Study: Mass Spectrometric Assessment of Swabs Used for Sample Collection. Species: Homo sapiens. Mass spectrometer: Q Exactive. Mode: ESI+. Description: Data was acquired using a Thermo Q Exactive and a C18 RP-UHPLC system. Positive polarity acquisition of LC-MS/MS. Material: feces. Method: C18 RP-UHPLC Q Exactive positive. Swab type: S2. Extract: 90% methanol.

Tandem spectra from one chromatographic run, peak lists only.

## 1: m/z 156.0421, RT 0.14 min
strong (>30%): 72.9375 113.9638 131.9744 156.0424
medium (5-30%): 74.0968 90.9477 130.0631 132.9588
weak (<5%): 53.9074 54.0561 56.9652 67.0545 71.0496 95.0493 95.0857 97.0225 108.9588 112.0530 114.9492 114.9651 115.9640 126.9721 128.1350 140.0473 141.9589 150.9696

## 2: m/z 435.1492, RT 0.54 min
strong (>30%): 435.1465
medium (5-30%): 84.0811 85.0287 86.0967 123.0442 240.1171 304.1219 373.1495

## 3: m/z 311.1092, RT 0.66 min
strong (>30%): 311.1114
medium (5-30%): 70.0656 170.0568 187.0276 205.0402 280.2501
weak (<5%): 72.9378 93.1204 96.0445 117.9805

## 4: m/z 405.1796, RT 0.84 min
strong (>30%): 199.0645 217.0752 245.0701
medium (5-30%): 227.0596 235.0859 263.0804 341.1650 359.1749
weak (<5%): 125.0965 181.0522 218.0793 246.0738 323.1529

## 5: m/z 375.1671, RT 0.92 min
strong (>30%): 199.0643 217.0754 241.0749 259.0855
medium (5-30%): 123.0445 218.0805 277.0970 299.0927 329.1027 339.1267 375.1619
weak (<5%): 50.9122 81.0699 86.0967 87.0338 90.9258 152.9208 156.8898 167.1295 215.0354 280.2340 321.2397 326.7251

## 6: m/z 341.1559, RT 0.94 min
strong (>30%): 341.1562
medium (5-30%): 137.0598 199.0649 217.0749 241.1196 261.0702
weak (<5%): 60.0859 80.8734 134.9548 140.9272 161.8870 199.9110 237.0303 260.8450 266.8686

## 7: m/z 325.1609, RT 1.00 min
strong (>30%): 325.1645
medium (5-30%): 70.0654 125.0712 225.1240
weak (<5%): 86.9638 177.0431

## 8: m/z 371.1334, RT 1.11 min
strong (>30%): 231.0323 371.1305
medium (5-30%): 53.9802 89.0601 133.0857 211.1181 211.7710 213.0211 213.0429 215.0620 220.1641 283.0628

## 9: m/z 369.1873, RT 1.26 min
strong (>30%): 229.0388 369.1900
medium (5-30%): 83.8798 159.9404 211.0285 245.0107 247.0493

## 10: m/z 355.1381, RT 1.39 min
strong (>30%): 355.1360
medium (5-30%): 123.0452 250.0813

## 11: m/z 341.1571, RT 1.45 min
strong (>30%): 341.1582
weak (<5%): 243.0533 244.2867 250.9628 323.1458

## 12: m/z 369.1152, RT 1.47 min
strong (>30%): 369.1151
medium (5-30%): 73.9738 83.9548 89.8734 137.0959 154.1438 219.1148 264.0606 268.9856 320.3945 337.0912

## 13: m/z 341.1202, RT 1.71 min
strong (>30%): 341.1195
weak (<5%): 70.0969 118.0949 127.0394 139.0394 241.1337 278.1207 280.1472 290.1637

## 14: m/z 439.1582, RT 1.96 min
strong (>30%): 439.1576
medium (5-30%): 125.0601
weak (<5%): 97.8608 149.0600 185.0805 249.1136 271.0957 289.0765

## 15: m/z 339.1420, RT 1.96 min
strong (>30%): 339.1423
weak (<5%): 69.0701 73.0873 83.0493 87.0444 101.0598 139.0389 180.0772 185.0805 195.1233 201.0431 239.0900 321.1328

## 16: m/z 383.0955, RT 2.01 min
strong (>30%): 383.0948
weak (<5%): 104.1069 155.1380 177.0779 237.1754 241.0158 247.9434

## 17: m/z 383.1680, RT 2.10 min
strong (>30%): 383.1658
medium (5-30%): 113.8946 116.9849 123.0443 243.0547
weak (<5%): 65.9817

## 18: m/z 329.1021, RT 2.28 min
strong (>30%): 182.0729 195.0805 197.0967 210.0679 223.0771 225.0917 242.0945 255.1024 257.1179 269.0818 283.0967 301.1074 329.0981
medium (5-30%): 89.0599 123.0443 151.0394 165.0698 167.0706 167.0861 175.0759 177.0546 179.0865 181.0861 187.0763 217.0165 219.1020 239.1072 241.0857 243.1015 251.0715 253.0860 265.0522 273.1127 283.0623 297.0758 311.0927

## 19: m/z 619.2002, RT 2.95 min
strong (>30%): 457.1475 619.1929
medium (5-30%): 230.0545 311.1469 349.1105 458.1517 473.2005
weak (<5%): 55.0545 67.0540 79.0540 81.0336 83.0487 84.0442 95.0851 105.0696 131.8375 137.0594 181.0482 185.0419 203.0316 203.0515 231.0629 249.1116 249.1440 289.0866 293.1328 303.0815 309.0916 429.9284 441.1116 455.1261 456.1349

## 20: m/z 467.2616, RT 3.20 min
strong (>30%): 467.2635
medium (5-30%): 449.2577
weak (<5%): 70.0657 74.9769 85.0285 89.0600 95.0496 97.0291 99.0440 109.0654 137.0599 151.0395 151.0747 167.0705 181.0499 184.0732 265.1408 309.1315 309.1681 351.1801 409.2215 457.4709

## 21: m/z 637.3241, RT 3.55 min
strong (>30%): 343.1657 344.1735
medium (5-30%): 271.1438 345.1778 469.2574 637.3242
weak (<5%): 55.0548 79.0545 81.0337 81.0702 83.0493 83.0857 89.0597 91.0543 93.0701 95.0492 95.0857 105.0700 131.0858 180.1022 285.1594 329.1501 470.2618 512.2393

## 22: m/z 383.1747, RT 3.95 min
strong (>30%): 229.0751 247.0856
medium (5-30%): 203.0957 221.1064 248.0889 265.0961 383.1690
weak (<5%): 56.9635 56.9666 99.0456 123.0435 125.0976 185.0850 201.0801 211.0635 230.0784 365.1381

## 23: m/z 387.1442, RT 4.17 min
strong (>30%): 137.0599 167.0708 387.1410
medium (5-30%): 55.0547 81.0702 83.0857 85.0649 93.0700 95.0491 95.0857 97.0651 97.1013 107.0493 107.0855 109.1013 111.0807 121.0647 125.0963 131.0495 143.0705 149.0601 155.1069 163.0752 163.1124 165.0544 177.0547 181.0493 181.1222 191.0706 203.0704 265.0862 305.0811 309.1130 319.0974 337.1062 351.1247

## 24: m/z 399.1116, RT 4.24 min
strong (>30%): 197.0123 215.0229 399.1114
medium (5-30%): 168.1021 179.0017 295.0851 313.0952
weak (<5%): 56.9653 59.0496 81.0702 83.0857 105.0336 107.0492 108.0807 109.1014 112.9910 123.0806 125.0962 126.0913 131.0019 149.0126 150.0914 160.9915 163.0754 189.0437 193.0179 198.0156 211.0280 216.0267 220.0279 237.0442 255.0535 274.1438 275.1754 293.1858 296.0895

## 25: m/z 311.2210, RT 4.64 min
strong (>30%): 55.0548 67.0547 71.0859 81.0701 83.0857 95.0493 97.1013 99.0806 107.0857 125.0963 163.1119 275.2002 293.2113 311.2202
medium (5-30%): 69.0702 79.0545 81.0337 83.0494 91.0541 93.0701 95.0855 105.0701 109.1014 111.0805 119.0858 121.1014 123.0805 131.0857 133.1013 135.1170 145.1016 147.1170 149.0965 189.1123 193.1228 195.1382

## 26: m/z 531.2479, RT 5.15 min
strong (>30%): 219.0545 303.1116
medium (5-30%): 189.0435 201.0436 207.0543 237.0649 275.1166 285.0999 321.1222 429.1814 457.1750
weak (<5%): 93.0700 95.0494 128.9860 144.9808 147.0331 149.0489 161.0488 183.0326 220.0579 225.0647 243.0901 247.0493 257.1061 261.1010 265.0594 304.1150 322.1264 326.1280 355.1070 373.1176 401.1127 411.1705

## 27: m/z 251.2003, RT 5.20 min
strong (>30%): 55.0547 67.0546 69.0703 71.0860 81.0701 83.0857 93.0701 95.0857 99.0804 107.0856 109.1014 121.1015 123.0804 123.1167 127.1118 135.1170 147.1174 165.1277 233.1541 251.2029
medium (5-30%): 57.0704 71.0495 79.0545 83.0494 97.0649 99.0444 109.0650 119.0857 125.0963 133.1014 135.0808 145.1013 149.1326 151.1122 229.0754 233.1908

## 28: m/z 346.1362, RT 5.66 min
strong (>30%): 172.9430 190.9535 341.1311
medium (5-30%): 56.9653 136.9216 154.9323 323.1202
weak (<5%): 81.0701 93.0700 95.0857 105.0701 107.0856 109.1013 119.0858 121.1011 135.1174 147.1169 173.1330 195.9590 208.9646 213.9691 243.1630 261.1740 305.1096 324.1233 342.1346

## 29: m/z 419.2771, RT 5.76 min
strong (>30%): 149.0600
medium (5-30%): 105.0336 419.2806

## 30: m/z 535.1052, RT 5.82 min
strong (>30%): 105.0337 149.0600
medium (5-30%): 150.9843 212.9849 220.9901 239.0005 265.0160 283.0265 343.0270
weak (<5%): 81.0337 83.0858 95.0492 97.1014 105.0700 106.0369 107.0858 125.0964 150.0636 176.9997 182.9743 194.9745 227.1287 266.0192 273.1855 284.0296 309.0430 317.0124 491.0806

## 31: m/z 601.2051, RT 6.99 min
strong (>30%): 233.0789 381.0956 601.2057
medium (5-30%): 89.0600 105.0337 479.1681
weak (<5%): 57.0703 59.0495 71.0860 85.1014 117.0914 133.0860 149.0604 163.0756 171.0420 234.0825 261.1104 382.0998 421.1291 480.1719

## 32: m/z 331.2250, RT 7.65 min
strong (>30%): 331.2277
medium (5-30%): 56.9650 57.0702 59.0496 71.0860 91.0545 95.0490 95.0853 107.0860 109.1013 121.1017 145.1015 197.9444 204.8920 222.9286 227.9279 316.9685

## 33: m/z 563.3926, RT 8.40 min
strong (>30%): 207.1359
medium (5-30%): 89.0603 165.0883 207.1006 249.1462 251.1261 267.1569 309.2787
weak (<5%): 57.0704 71.0860 85.1012 95.0857 124.0495 133.0857 208.1388 266.1505 337.2343 563.3933

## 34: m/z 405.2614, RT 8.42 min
strong (>30%): 405.2620
medium (5-30%): 55.0549 57.0704 69.0704 81.0703 89.0598 91.0543 91.9701 95.0858 97.1016 109.1014 127.1624 327.2341 336.2508 354.3308
weak (<5%): 66.9324
